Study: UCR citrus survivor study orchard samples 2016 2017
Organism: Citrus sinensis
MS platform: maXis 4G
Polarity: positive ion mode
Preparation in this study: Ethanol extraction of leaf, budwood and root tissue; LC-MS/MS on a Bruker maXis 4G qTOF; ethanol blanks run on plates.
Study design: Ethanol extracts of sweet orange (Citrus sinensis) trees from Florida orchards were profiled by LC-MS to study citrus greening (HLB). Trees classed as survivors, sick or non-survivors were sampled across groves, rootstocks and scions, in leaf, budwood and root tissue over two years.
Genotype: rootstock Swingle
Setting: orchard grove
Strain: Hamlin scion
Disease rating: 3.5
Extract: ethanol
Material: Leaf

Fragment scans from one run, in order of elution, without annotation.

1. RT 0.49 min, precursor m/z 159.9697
97.9673:746 103.0398:306 115.9664:266 118.9432:293 120.9518:253 131.0339:173 131.9758:613 136.9545:200 136.9918:226 141.9611:213 143.9769:280 144.9332:320 149.0630:373 159.9710:999

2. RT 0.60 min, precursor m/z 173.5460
85.0231:35 90.0527:55 110.0683:49 110.9765:32 111.0819:55 112.0980:37 115.0139:52 119.0200:54 124.9951:62 130.9950:52 148.0352:33 150.0133:49 154.9567:52 155.0310:44 158.9965:42 159.9951:42 162.0387:124 171.0435:999

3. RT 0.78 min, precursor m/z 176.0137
84.9586:290 110.9724:376 140.9584:290 145.0250:420 148.9719:362 156.9646:782 158.0069:999 159.0036:304 176.0163:275

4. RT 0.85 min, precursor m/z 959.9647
129.0566:127 173.0017:140 246.9149:106 315.0487:140 337.1057:110 447.9984:110 455.0266:119 473.9399:110 512.2338:97 670.7589:102 702.5583:89 722.7266:106 762.7606:93 790.0034:102 796.7787:106 852.1611:93 863.0223:119 909.2078:127 922.0035:339 957.9002:97 957.9949:140 959.9767:999

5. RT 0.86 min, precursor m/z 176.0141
106.9910:702 116.9753:328 125.9872:172 133.9291:234 148.0231:406 150.0151:718 156.9678:999 158.0049:655 158.9618:343 168.0257:468 176.0149:905

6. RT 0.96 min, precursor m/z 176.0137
84.9587:486 98.9440:756 98.9779:999 101.0278:459 106.9959:486 108.9604:729 125.0076:891 138.9904:648 147.0453:378 150.0187:486 155.0387:918 156.9581:918 158.0020:972 158.9823:648 167.0484:918 169.9517:432 176.0102:864

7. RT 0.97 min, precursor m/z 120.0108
93.0701:55 96.9643:98 96.9927:296 120.0124:999

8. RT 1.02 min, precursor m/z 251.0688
115.9605:47 130.9999:88 152.9541:78 188.0551:75 188.9769:66 193.0420:63 195.0644:72 198.9363:75 216.8869:78 216.9349:144 217.0505:53 220.0940:72 220.9466:50 226.9077:85 230.9286:50 232.9257:63 234.9511:313 235.9511:66 239.0040:103 251.0711:999

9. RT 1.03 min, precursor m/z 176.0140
78.9967:291 86.0579:228 88.0090:202 117.9987:392 136.9257:240 150.0142:367 156.9772:152 158.0035:405 160.9917:405 176.0167:999

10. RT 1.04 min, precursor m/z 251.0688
139.0366:63 152.9476:130 156.9680:139 175.0596:105 186.0255:172 198.9158:84 199.0344:122 211.0448:147 214.9833:46 216.9365:101 223.0111:130 227.0163:55 229.0348:168 231.0757:206 234.9324:243 234.9561:348 239.0381:105 247.0374:113 249.0492:76 251.0715:999

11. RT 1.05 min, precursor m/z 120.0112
96.9952:326 118.0912:57 120.0109:999

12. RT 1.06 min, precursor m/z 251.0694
84.0806:74 145.0456:39 148.0185:72 177.0661:76 182.0507:55 186.0482:42 188.0956:53 190.0441:69 198.9116:62 198.9311:53 198.9659:85 205.0153:46 208.9146:81 213.0585:46 215.0619:53 219.0297:55 234.9460:215 251.0673:999

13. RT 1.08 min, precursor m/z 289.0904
111.0736:73 124.0377:77 138.9997:77 143.0738:104 155.0241:94 175.0410:77 177.0065:84 187.0399:132 191.0369:97 207.0659:97 211.0795:115 216.9544:73 229.0906:205 238.1534:132 244.0482:77 245.1265:80 264.9010:84 272.9498:77 274.1030:104 278.0348:143 287.1109:230 289.0909:999

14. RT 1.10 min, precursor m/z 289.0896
85.0305:47 95.0482:103 120.0443:62 123.0472:53 151.0385:45 175.0402:38 189.0698:38 196.1408:87 199.0794:53 211.0792:45 227.8858:40 229.0920:122 241.9250:47 243.0495:156 247.8960:45 247.9285:43 251.0671:64 259.0733:40 264.8711:41 264.9112:75 271.0867:43 289.0914:999

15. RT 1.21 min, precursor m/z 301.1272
97.0288:78 105.0366:73 109.0282:60 115.0508:65 144.0644:113 145.0501:67 161.0134:73 176.9573:62 177.0585:65 193.0514:102 207.0244:58 208.0556:60 240.0235:80 241.0239:60 249.0632:73 256.0891:85 258.0569:71 259.0931:78 268.9871:78 274.0766:60 281.9167:62 301.1245:999

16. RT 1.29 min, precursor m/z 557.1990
144.0819:47 146.0609:108 188.0708:933 189.0736:101 205.0984:999 206.1000:91 555.1323:64

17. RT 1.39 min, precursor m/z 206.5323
84.9550:139 85.0268:182 95.0490:339 105.0331:999 106.0367:278 115.0544:163 125.9929:169 146.0647:291 147.0609:194 149.0943:163 151.0776:121 159.0109:163 169.0007:194 174.9909:176 177.0481:121 178.0524:472 184.0473:127 188.0381:133 188.0704:327 189.0768:242 193.0102:139 200.0627:285

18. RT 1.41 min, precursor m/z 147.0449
105.0314:58 119.0499:166 120.0551:53 130.0103:142 130.0839:119 147.0425:999

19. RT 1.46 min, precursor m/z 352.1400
79.0563:194 105.0200:418 127.0371:162 131.0475:175 145.0339:225 153.0520:137 174.0332:156 177.0571:281 179.0366:275 190.0857:999 192.0617:512 205.0656:144 219.0235:169 219.0706:137 229.0821:144 249.0584:156 276.1058:156 292.1885:262 299.1453:144 302.0878:156 308.0638:175 333.1777:162

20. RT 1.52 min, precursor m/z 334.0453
85.0266:51 98.9767:34 101.0211:32 105.0333:999 106.0361:91 123.0440:93 149.0618:149 153.0544:36 158.9995:31 192.9968:33 279.0542:75 297.0576:344 298.0659:72 315.0671:32 334.0435:64

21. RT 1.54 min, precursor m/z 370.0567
97.0264:32 105.0343:82 117.0352:91 130.0862:83 145.0281:232 145.0825:39 147.0390:52 153.1209:38 171.1347:70 177.0561:999 178.0571:118 203.0185:34 205.0063:46 248.9943:34 267.0025:38 327.1551:130 351.0901:34 353.0260:43 353.1447:37

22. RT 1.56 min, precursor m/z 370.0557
105.0513:163 117.0344:158 119.0544:109 125.0960:116 131.0926:109 145.0267:368 145.0526:140 149.0585:100 172.9221:76 177.0283:82 177.0549:999 197.0972:85 203.0315:190 231.0875:96 249.1005:170 266.9999:94 323.0765:82 327.0356:103 327.1581:332 347.0351:76 353.1490:112 368.1592:98

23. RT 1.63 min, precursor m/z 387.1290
105.0209:200 127.0411:229 145.0318:133 145.0521:133 147.0446:127 177.0557:999 187.0770:135 197.0726:96 207.0643:93 209.1235:141 228.7531:104 240.0601:93 267.0435:107 271.0953:141 292.1628:96 300.1028:155 320.6806:93 326.9963:93 335.0833:96 345.2413:96 369.1278:130 370.3069:102

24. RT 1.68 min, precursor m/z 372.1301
85.0283:121 97.0293:178 106.0293:784 109.0270:404 124.0391:999 127.0390:124 145.0110:111 147.0443:494 148.0528:182 177.0583:276 192.0394:141 208.0586:161 239.0696:235 241.0496:141 250.0724:532 268.0810:720 271.0469:145 286.0864:148 327.1603:790 328.1632:313 329.0566:124 347.7146:114

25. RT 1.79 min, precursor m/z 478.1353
95.0879:155 117.0583:143 147.0774:131 165.0903:131 176.1130:131 186.0191:139 211.1036:211 225.0330:135 229.0804:143 230.0816:167 235.0565:191 251.0702:641 252.0689:135 286.0373:167 300.0548:247 301.0575:402 305.0827:135 316.0833:999 317.0885:283 475.2078:219 476.1769:271 478.1404:645

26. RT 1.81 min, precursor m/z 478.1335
121.1063:162 146.1026:157 150.0920:166 167.1108:162 190.1408:186 192.0622:196 194.0509:377 209.1518:235 229.1134:166 251.0646:514 270.0713:181 280.0987:186 287.1808:166 300.0579:235 316.0852:999 347.0414:377 358.0622:186 442.1277:181 458.1797:186 475.2353:176 476.1819:309 478.1321:196

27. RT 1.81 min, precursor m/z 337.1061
98.9746:87 109.0607:113 145.0458:90 145.1048:113 148.0481:100 155.0321:90 176.0646:173 186.0951:107 207.1424:100 209.9494:87 219.0281:87 229.0441:87 237.0271:83 249.0792:117 276.9513:120 280.0366:130 290.1423:83 294.1365:80 294.9191:80 312.9308:166 330.1324:87 337.1110:999

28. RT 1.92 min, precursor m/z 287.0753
98.0947:107 138.0279:191 158.9939:247 168.0683:131 170.0576:103 173.0600:147 188.0360:103 204.0427:159 212.0360:127 213.0798:115 215.1790:103 219.0195:111 229.0771:115 239.0022:107 253.0603:103 256.0664:103 265.0629:211 266.0983:123 267.1597:103 276.1091:167 285.0414:123 287.0737:999

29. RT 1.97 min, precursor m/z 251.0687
109.0711:113 120.0800:308 146.0605:304 152.0127:129 163.1199:168 186.9613:98 188.0770:94 195.0662:109 201.0054:133 206.0132:121 206.0820:929 209.0574:191 212.0773:117 216.9332:125 217.1629:105 218.0418:101 222.0497:137 222.0748:117 227.0875:109 232.0826:113 234.9630:191 251.0697:999

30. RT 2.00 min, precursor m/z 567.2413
177.0555:315 207.0653:233 215.0653:120 216.8727:132 227.1660:175 259.1202:595 263.0941:155 281.0579:128 302.1301:330 337.1039:867 338.1062:155 367.0784:198 439.1778:482 443.8338:159 447.1289:128 452.1827:124 481.2079:999 482.2086:183 564.1497:171 565.1506:155 565.2437:136 567.2401:914

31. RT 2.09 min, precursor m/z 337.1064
121.0972:93 176.9954:109 207.0680:125 214.0950:125 235.0998:80 243.0005:138 256.7916:96 258.0868:176 262.1043:90 264.1143:86 273.0343:106 273.1492:80 281.1482:83 287.0220:77 302.1316:74 305.0096:74 315.1129:74 316.8969:80 317.9420:80 318.9357:109 326.0602:93 337.1021:999

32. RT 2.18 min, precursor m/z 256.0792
98.9759:214 134.9950:287 147.1188:579 149.0112:150 158.9966:218 174.0314:154 177.0077:299 190.1259:150 191.0224:392 199.0768:218 201.0035:150 201.0538:190 202.9851:275 205.0524:206 207.1382:671 208.1447:243 225.0806:222 227.0532:142 229.0516:999 231.9357:150 235.9459:138 244.9946:356

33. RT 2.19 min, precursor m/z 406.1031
104.1057:50 129.0552:60 145.0519:73 149.0105:58 178.9968:50 196.0817:55 207.1339:55 225.1488:104 259.0504:65 325.0771:94 328.8591:51 333.0780:108 334.0736:73 357.0873:51 366.6527:54 367.1064:81 377.0562:191 381.8028:65 395.0720:145 396.0635:81 398.8145:60 406.1024:999

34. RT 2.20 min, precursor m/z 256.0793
94.0784:278 110.0670:296 112.0448:287 123.0783:240 131.0019:259 147.1172:268 155.0815:268 159.0035:324 163.1111:259 174.0313:250 189.0534:500 197.0611:305 199.0759:296 205.0492:666 206.0926:305 215.0281:361 229.0526:999 229.0977:268 231.9421:389 241.0859:342 243.0523:314 244.0700:444

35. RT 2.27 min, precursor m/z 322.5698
115.0423:117 116.9849:161 165.0267:90 169.1011:76 180.0234:83 186.0249:73 195.0328:154 197.0616:73 209.0300:115 239.0331:80 245.0390:234 254.0435:204 260.0508:140 266.0438:80 281.0513:110 284.0577:80 295.0626:117 305.1125:78 311.0622:292 313.0677:156 314.0831:145 320.0666:999

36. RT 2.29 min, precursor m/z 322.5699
98.9743:58 158.9965:58 174.7880:67 188.0226:73 189.0028:63 209.0301:71 212.0218:58 253.0412:88 254.0440:237 281.0764:153 283.0678:86 284.0659:93 295.0576:170 299.0859:76 300.0913:58 304.0719:73 307.0520:63 311.0628:121 311.2296:69 313.0745:276 314.0683:69 320.0685:999

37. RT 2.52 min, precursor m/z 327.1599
141.0702:113 183.0811:102 203.0386:71 207.0565:71 211.0708:93 212.9212:71 223.1025:67 239.0669:120 241.0547:158 255.0720:71 256.0779:89 260.1063:87 263.9050:80 266.9525:82 267.2120:82 271.0943:362 273.1152:91 285.1167:144 293.2449:89 297.1072:215 298.1136:71 327.1640:999

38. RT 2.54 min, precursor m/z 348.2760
81.0691:51 83.0877:51 99.0805:64 133.1039:66 153.0219:51 177.0519:68 200.1107:60 216.0516:53 219.0240:68 227.0771:79 233.0431:60 236.0613:51 246.7649:80 266.0119:77 279.0718:59 284.0148:64 294.2483:53 309.0816:62 310.0727:53 330.2712:154 346.2599:70 348.2771:999

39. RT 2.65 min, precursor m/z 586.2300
174.0946:43 175.0387:108 175.0953:40 177.0541:69 199.0353:26 200.1086:89 207.0657:209 218.1176:300 219.1205:75 233.0230:65 265.0835:31 271.0580:29 380.1736:863 381.1766:173 382.1779:26 419.1302:27 586.2296:999

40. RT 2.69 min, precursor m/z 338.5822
105.0636:147 148.0471:147 182.1145:152 187.0149:137 187.0409:185 204.9800:137 223.0909:114 237.0347:317 240.0804:142 263.0428:114 271.0584:999 272.0233:133 283.9711:152 284.0500:123 289.3081:123 296.1023:156 310.1568:137 317.0668:175 318.0664:511 321.0712:118 327.0766:488 332.1451:123

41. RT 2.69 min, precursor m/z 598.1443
201.1050:84 207.0672:143 251.0725:87 271.0609:999 272.0642:112 287.0528:337 289.0730:136 303.0847:304 309.0054:91 313.0744:101 336.7983:112 337.1060:622 345.0306:377 345.2373:101 346.0304:84 373.1613:94 433.1138:229 434.1206:129 435.1416:82 579.1633:274 595.2333:89 598.1458:236

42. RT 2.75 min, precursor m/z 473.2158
119.0873:195 121.1023:195 125.0610:259 157.0665:164 171.1205:191 175.0390:241 207.0679:209 209.1368:182 209.1578:263 214.1714:186 225.1471:263 229.0882:350 247.1219:186 255.1041:186 259.0894:195 351.1848:204 369.2109:209 395.1993:173 411.2218:191 427.2155:186 455.1934:204 473.2178:999

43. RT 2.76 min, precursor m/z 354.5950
85.0255:230 103.0398:152 112.9927:170 142.9829:129 153.0218:511 154.0197:193 175.0808:129 177.0594:345 186.0195:147 195.0262:134 203.0233:226 235.9990:134 237.0275:212 254.0035:138 257.0507:184 273.0286:189 301.0390:147 303.0854:838 304.1017:304 325.0780:419 334.0774:999 343.0874:755

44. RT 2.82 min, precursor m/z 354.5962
145.0524:83 159.0124:105 174.0127:88 175.0433:97 177.0551:83 194.0220:83 219.0182:119 237.0345:113 252.0476:97 279.1308:94 285.0573:88 286.0480:306 287.0418:99 301.0744:999 302.0796:86 303.0884:110 313.7950:168 322.1220:99 324.0827:97 325.0815:116 333.0814:276 342.0746:102

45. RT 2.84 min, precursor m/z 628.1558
129.0533:65 177.0553:52 207.0627:50 219.1001:114 258.0548:63 286.0486:64 301.0716:999 302.0788:152 303.0858:172 305.2495:58 323.2566:48 331.0988:51 359.2761:69 375.0401:206 378.0504:46 393.0501:248 449.1400:45 463.1254:136 464.1332:53 501.0767:42 609.1795:132 628.1527:191

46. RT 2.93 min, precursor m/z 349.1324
127.0015:333 134.9761:333 147.0414:434 168.0085:303 176.0423:323 177.0133:313 178.0591:283 188.0027:393 193.0467:303 219.0782:283 245.1166:999 246.1231:343 263.1264:464 274.0904:414 293.1082:283 318.0990:323 325.0719:333 331.0569:333 339.1098:303 347.0649:495 347.1224:727 347.1820:444

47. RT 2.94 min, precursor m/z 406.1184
201.0407:54 229.0755:59 233.0854:59 235.0954:70 251.0953:143 255.0925:66 259.0490:158 261.0797:108 269.1042:118 274.0512:51 277.0891:51 279.0910:322 279.2710:48 280.0974:67 288.1100:73 297.1006:999 298.1081:113 315.1183:149 325.0826:51 346.0628:72 365.0871:67 383.0982:516

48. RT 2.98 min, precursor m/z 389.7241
127.0423:84 130.0653:77 147.0454:133 149.0177:79 207.0638:170 209.0662:147 217.0703:75 237.0300:84 237.1339:111 307.0682:77 339.0688:84 341.2108:97 349.1289:88 354.2045:88 359.2172:75 367.0855:99 375.7212:160 376.1020:111 376.2278:215 381.2085:118 387.1506:88 389.7231:999

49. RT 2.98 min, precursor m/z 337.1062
91.0568:79 115.0630:77 123.0546:79 134.9999:68 200.0230:59 205.1086:64 216.9775:81 223.0795:88 229.0661:83 234.1460:70 248.9476:64 250.9569:70 267.0720:75 290.8869:64 294.9140:81 312.9263:72 315.0866:125 319.1411:61 319.2204:79 331.1038:61 335.1419:75 337.1031:999

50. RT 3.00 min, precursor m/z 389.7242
128.0642:152 130.0672:220 162.0644:143 177.0560:269 185.1116:130 205.1250:202 209.0056:148 212.0542:143 213.0727:134 237.1366:184 238.0942:193 254.1287:175 297.9094:148 337.1041:170 349.1435:157 354.2070:134 371.1061:143 375.7293:215 376.2320:134 387.1818:170 388.1331:143 389.7255:999

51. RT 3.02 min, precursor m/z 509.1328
147.0442:230 165.0897:127 175.0399:505 175.0757:137 207.0653:793 208.0672:141 233.0134:179 251.0680:287 281.0738:422 341.0423:134 359.0516:165 377.0547:394 377.1978:218 391.1949:139 395.0616:269 413.1963:243 427.2071:165 455.2061:130 473.2176:336 494.1711:243 503.1112:127 509.1380:999

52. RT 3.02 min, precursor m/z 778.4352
153.0188:59 173.1295:42 175.0380:46 177.0602:47 178.0653:51 203.1059:48 205.0560:54 207.0679:42 209.1099:51 309.1667:42 317.0610:43 333.0590:43 351.2168:76 352.2242:43 355.1905:43 467.1379:71 522.1564:58 531.1403:46 532.0823:43 590.1442:45 691.3638:50 778.4378:999

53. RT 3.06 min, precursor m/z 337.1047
147.0025:107 150.0526:172 161.0205:92 175.1073:122 177.0057:175 177.0579:92 179.0177:103 218.1147:107 243.1801:107 244.0786:95 247.0901:191 270.1101:95 283.1046:130 294.8858:133 298.1133:114 301.1190:126 317.1091:133 317.2172:137 318.1356:95 318.9571:103 335.1208:366 337.1042:999

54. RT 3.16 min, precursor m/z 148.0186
105.0345:129 119.0481:234 119.0870:139 137.0286:119 148.0194:999

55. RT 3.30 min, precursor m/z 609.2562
147.0459:68 175.0402:253 207.0663:999 208.0704:118 301.0736:74 302.0814:34 349.1416:89 351.1135:62 352.1128:31 369.1170:244 370.1223:48 607.1595:42

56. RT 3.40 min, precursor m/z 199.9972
123.0808:125 125.0041:120 128.9432:135 148.0346:90 157.0268:161 158.0021:201 158.9720:105 160.1508:90 170.0195:161 174.9598:65 175.9844:191 176.0117:447 176.0494:442 176.9821:452 177.9857:90 179.0209:90 180.9281:130 188.0419:100 194.9852:261 196.9517:70 199.9989:999

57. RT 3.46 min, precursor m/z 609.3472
95.0839:312 123.1179:189 133.1027:182 139.1101:287 143.0529:160 147.1205:265 158.0557:189 163.1164:276 163.1501:196 165.1296:196 287.0915:167 287.2470:171 289.2537:850 291.2743:356 307.2617:639 308.2687:287 325.2720:999 327.2871:203 349.1447:570 555.1818:233 555.3270:229 607.2618:367

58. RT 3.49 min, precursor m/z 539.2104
207.0650:74 229.0818:53 271.1358:59 280.1562:53 281.0787:81 299.0848:59 395.4838:124 435.1666:71 436.1685:51 451.4986:58 453.1725:763 454.1752:117 471.1243:49 479.1767:55 493.1412:62 498.3967:71 498.4397:69 498.4960:109 507.4990:191 510.0104:81 537.1294:50 539.2088:999

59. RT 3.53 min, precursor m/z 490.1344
85.0292:72 147.0352:44 162.0565:62 177.0588:194 229.0520:43 242.0832:999 243.0380:45 243.0859:270 244.0875:43 257.0386:42 259.0888:44 377.0574:40 377.0732:50 379.1405:38 404.1423:45 419.1314:47 436.0140:42 446.1383:98 464.8689:42 480.1484:218 480.6522:72 490.1410:379

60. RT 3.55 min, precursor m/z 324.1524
123.1160:300 145.0484:375 158.9971:418 161.1396:319 191.0221:281 199.1211:543 215.0359:425 219.0159:293 237.0237:325 239.0716:375 242.0664:319 254.1392:337 271.0950:468 281.0763:818 287.2406:319 292.1440:406 297.1026:343 299.0886:400 306.1462:293 314.1444:668 315.1502:999 324.1540:531

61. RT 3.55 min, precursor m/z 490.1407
135.1201:33 137.0592:43 145.0293:108 146.0255:33 177.0266:68 177.0569:999 178.0613:52 242.0820:139 259.0997:39 263.0833:37 428.8663:55 434.6773:30 446.8595:46 452.1113:36 469.6502:30 474.1163:30 487.2284:57 490.1414:48

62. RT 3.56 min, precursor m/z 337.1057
84.0785:29 95.0844:39 147.1150:44 185.0893:38 207.1269:41 208.0790:47 222.0472:34 229.0796:32 231.0528:36 239.1005:35 240.9347:32 242.9807:37 261.0809:30 292.1210:43 293.1337:30 296.0697:37 297.0970:36 299.1678:45 312.9326:64 315.1428:29 323.3965:29 337.1087:999

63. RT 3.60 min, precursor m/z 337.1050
127.0417:28 145.0596:35 147.0233:33 176.1683:28 177.0394:29 189.1260:49 217.0831:26 243.0661:28 244.9963:33 256.0631:33 259.0939:29 260.1087:41 276.9079:31 293.0211:33 307.9834:42 312.8803:28 313.9319:49 314.9330:48 316.3200:38 322.9105:35 328.1388:34 337.1050:999
